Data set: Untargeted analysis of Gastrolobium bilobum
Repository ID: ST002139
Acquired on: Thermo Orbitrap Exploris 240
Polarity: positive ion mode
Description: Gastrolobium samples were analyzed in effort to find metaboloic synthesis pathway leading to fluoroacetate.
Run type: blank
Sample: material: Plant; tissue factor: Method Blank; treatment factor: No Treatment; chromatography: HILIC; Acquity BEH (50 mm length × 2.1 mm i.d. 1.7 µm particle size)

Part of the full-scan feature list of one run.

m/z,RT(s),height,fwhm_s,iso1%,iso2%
54.034,135,1.2e7,1,-,-
59.060,136,2.3e7,1,-,-
74.096,136,1.6e7,2,4,-
74.096,136,1.4e7,1,5,-
54.034,136,1.5e7,3,-,-
54.034,137,1.2e7,1,-,-
59.060,137,2.1e7,0,-,-
74.096,137,1.4e7,1,0,-
54.034,138,1.3e7,1,-,-
59.060,138,2.2e7,2,-,-
74.096,138,1.4e7,2,0,-
54.034,138,1.3e7,1,-,-
81.045,139,5.3e6,1,-,-
59.060,140,2.3e7,2,0,-
54.034,140,1.3e7,1,-,-
74.096,140,1.3e7,1,-,-
54.034,141,1.2e7,1,5,-
59.060,141,2.2e7,1,-,-
54.034,141,1.4e7,1,-,-
74.096,142,1.3e7,1,-,-
54.034,142,1.2e7,1,-,-
59.060,142,2.1e7,1,-,-
184.985,142,5.7e6,1,5,38
54.034,142,1.2e7,1,4,-
74.096,143,1.4e7,1,-,-
59.060,144,2.2e7,1,2,-
74.096,144,1.4e7,1,0,-
54.034,144,1.1e7,0,5,-
81.045,144,5.3e6,1,-,-
59.060,144,2.2e7,1,2,-
54.034,145,1.1e7,1,3,-
59.060,145,2.1e7,1,0,-
54.034,145,1.1e7,1,-,-
59.060,146,2.1e7,1,-,-
74.096,146,1.4e7,2,5,-
54.034,146,1.1e7,1,-,-
144.982,146,3.7e6,5,-,-
54.034,146,8.7e6,1,-,-
59.060,147,1.9e7,1,0,-
81.045,147,5.1e6,7,-,-
144.982,147,4.2e6,1,-,-
59.060,147,2.2e7,1,0,-
74.096,147,1.4e7,1,-,-
54.034,148,1.0e7,1,-,-
144.982,148,4.1e6,1,-,-
59.060,148,1.9e7,2,3,-
54.034,148,1.1e7,2,-,-
74.096,149,1.4e7,3,-,-
54.034,149,8.9e6,1,-,-
151.035,149,2.3e6,2,3,15
54.034,150,1.1e7,2,-,-
59.060,150,1.7e7,1,-,-
144.982,150,3.6e6,3,-,-
54.034,150,9.1e6,1,5,-
59.060,151,1.9e7,1,0,-
74.096,151,1.4e7,1,5,-
74.096,151,1.2e7,1,5,-
54.034,151,8.3e6,1,-,-
54.034,152,9.0e6,1,-,-
144.982,152,3.2e6,3,-,-
59.060,152,1.7e7,1,-,-
59.060,153,1.8e7,2,2,-
74.096,153,1.3e7,1,-,-
54.034,153,8.3e6,1,-,-
54.034,153,7.8e6,1,5,-
54.034,154,8.2e6,1,4,-
74.096,154,1.1e7,0,0,-
74.096,154,1.2e7,0,-,-
59.060,154,1.5e7,1,2,-
59.060,155,1.6e7,2,-,-
144.982,155,2.8e6,3,-,-
74.096,155,1.1e7,2,-,-
54.034,155,7.7e6,1,-,-
74.096,156,1.0e7,1,5,-
59.060,156,1.5e7,1,-,-
54.034,157,7.7e6,1,-,-
54.034,157,6.9e6,0,-,-
74.096,157,1.1e7,1,-,-
144.982,157,2.6e6,1,-,-
59.060,158,1.5e7,1,2,-
74.096,158,1.1e7,1,-,-
54.034,158,7.4e6,1,-,-
54.034,158,6.5e6,1,-,-
54.034,158,6.4e6,1,-,-
144.982,159,2.5e6,3,-,-
74.096,159,1.0e7,1,-,-
54.034,159,6.9e6,0,-,-
167.013,159,2.8e6,13,-,-
59.060,159,1.3e7,2,3,-
74.096,160,9.8e6,1,4,-
81.045,160,2.6e6,1,-,-
74.096,160,9.6e6,1,4,-
54.034,160,7.1e6,1,4,-
54.034,161,5.8e6,0,5,-
74.096,161,9.4e6,2,0,-
144.982,161,2.3e6,2,-,-
54.034,161,6.3e6,1,-,-
59.060,162,1.2e7,1,-,-
59.060,162,1.1e7,1,-,-
59.060,163,1.1e7,1,3,-
74.096,163,8.4e6,1,-,-
54.034,163,5.7e6,1,4,-
74.096,163,8.7e6,1,-,-
59.060,163,1.1e7,1,-,-
59.060,164,1.1e7,1,-,-
74.096,164,8.8e6,2,-,-
54.034,165,5.6e6,3,-,-
59.060,165,9.5e6,1,-,-
59.060,166,1.0e7,2,3,-
74.096,166,8.2e6,2,-,-
59.060,167,9.2e6,1,3,-
54.034,167,4.6e6,2,-,-
59.060,168,8.8e6,1,3,-
74.096,168,7.5e6,1,-,-
54.034,168,4.2e6,1,7,-
59.060,168,9.3e6,2,-,-
54.034,168,4.5e6,1,6,-
59.060,169,8.4e6,1,2,-
74.096,169,8.1e6,3,-,-
54.034,169,4.1e6,1,-,-
59.060,170,8.4e6,1,-,-
74.096,171,7.2e6,2,-,-
59.060,171,8.3e6,1,-,-
54.034,172,4.3e6,2,4,-
59.060,172,7.9e6,1,0,-
74.096,172,7.3e6,1,4,-
54.034,172,3.6e6,1,4,-
54.034,172,3.7e6,1,-,-
74.096,173,7.0e6,1,5,-
59.060,173,7.7e6,1,-,-
59.060,173,7.5e6,1,-,-
54.034,174,3.4e6,1,-,-
74.096,174,7.0e6,2,-,-
54.034,174,3.3e6,1,5,-
74.096,175,6.7e6,1,-,-
54.034,175,3.4e6,1,-,-
59.060,175,7.7e6,1,-,-
59.060,176,7.7e6,1,3,-
74.096,176,7.0e6,3,-,-
59.060,176,7.4e6,1,3,-
59.060,177,7.6e6,1,-,-
182.985,177,2.8e6,40,-,-
54.034,177,3.6e6,3,-,-
59.060,178,7.7e6,1,-,-
144.982,178,2.3e6,3,-,-
74.096,178,6.7e6,1,-,-
54.034,178,3.8e6,1,-,-
54.034,179,3.7e6,1,-,-
74.096,179,6.6e6,2,-,-
54.034,180,3.9e6,1,-,-
59.060,180,8.4e6,2,-,-
74.096,180,6.0e6,1,5,-
59.060,181,8.2e6,1,-,-
54.034,181,4.3e6,2,-,-
74.096,182,5.8e6,2,-,-
74.096,182,5.2e6,1,-,-
59.060,182,8.8e6,2,-,-
54.034,182,4.9e6,1,4,-
54.034,182,5.1e6,1,-,-
74.096,183,5.4e6,1,-,-
59.060,183,8.9e6,1,3,-
54.034,183,5.4e6,1,-,-
74.096,183,5.2e6,1,4,-
54.034,184,5.6e6,1,4,-
54.034,184,5.4e6,1,5,-
59.060,184,9.3e6,1,-,-
59.060,185,9.8e6,3,-,-
54.034,185,5.8e6,1,4,-
74.096,186,4.6e6,2,5,-
54.034,186,6.5e6,1,-,-
54.034,187,6.8e6,1,-,-
74.096,187,4.4e6,1,5,-
59.060,188,1.1e7,1,-,-
54.034,188,7.1e6,2,-,-
74.096,189,4.1e6,1,-,-
54.034,189,7.4e6,1,-,-
81.045,189,3.6e6,1,5,-
54.034,189,7.9e6,1,-,-
59.060,189,1.0e7,2,-,-
74.096,189,3.9e6,1,-,-
54.034,190,7.9e6,1,-,-
74.096,190,4.1e6,2,5,-
54.034,190,8.3e6,1,-,-
74.096,191,3.7e6,1,5,-
59.060,191,1.2e7,2,-,-
54.034,191,8.8e6,1,-,-
54.034,191,8.7e6,1,-,-
81.045,192,3.8e6,1,-,-
59.060,192,1.1e7,1,3,-
74.096,192,3.8e6,1,-,-
59.060,192,1.2e7,2,3,-
81.045,193,4.6e6,1,-,-
59.060,193,1.1e7,1,-,-
59.060,194,1.2e7,2,-,-
74.096,194,3.3e6,1,5,-
74.096,194,3.3e6,1,5,-
54.034,194,1.0e7,1,-,-
81.045,194,5.0e6,2,5,-
59.060,195,1.2e7,1,3,-
54.034,195,1.0e7,2,4,-
